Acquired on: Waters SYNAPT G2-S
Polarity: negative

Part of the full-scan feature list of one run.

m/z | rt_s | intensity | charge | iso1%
624.347 | 659 | 4.0e2 | - | -
797.489 | 661 | 2.0e3 | - | -
335.226 | 661 | 1.8e3 | 1 | 32
321.222 | 661 | 1.5e3 | - | -
489.307 | 661 | 1.1e3 | - | -
160.935 | 661 | 1.1e3 | - | -
1172.841 | 661 | 1.1e3 | 1 | 75
789.505 | 661 | 9.1e2 | - | -
1004.775 | 661 | 8.5e2 | 1 | 44
451.203 | 661 | 8.4e2 | - | -
974.570 | 661 | 7.9e2 | - | -
474.233 | 661 | 6.5e2 | - | -
904.558 | 661 | 6.1e2 | - | -
293.205 | 661 | 5.7e2 | - | -
610.334 | 661 | 5.4e2 | - | -
844.494 | 661 | 5.4e2 | - | -
479.319 | 661 | 4.6e2 | - | -
267.144 | 661 | 4.0e2 | - | -
698.555 | 662 | 4.1e3 | 1 | 49
734.531 | 662 | 3.0e3 | 1 | 36
922.541 | 662 | 2.5e3 | 1 | 62
546.280 | 662 | 1.5e3 | - | -
735.533 | 662 | 1.3e3 | - | -
524.273 | 662 | 8.7e2 | - | -
620.354 | 662 | 6.7e2 | - | -
483.296 | 662 | 6.4e2 | - | -
474.251 | 662 | 6.2e2 | - | -
762.557 | 662 | 5.9e2 | - | -
666.394 | 662 | 5.5e2 | - | -
279.180 | 662 | 5.3e2 | - | -
840.528 | 662 | 4.1e2 | - | -
458.272 | 663 | 3.2e3 | - | -
437.266 | 663 | 3.1e3 | - | -
674.402 | 663 | 2.5e3 | 1 | 31
648.350 | 663 | 1.6e3 | 1 | 27
900.547 | 663 | 1.4e3 | - | -
526.302 | 663 | 1.0e3 | - | -
816.492 | 663 | 9.5e2 | - | -
805.518 | 663 | 8.5e2 | - | -
690.394 | 663 | 7.1e2 | - | -
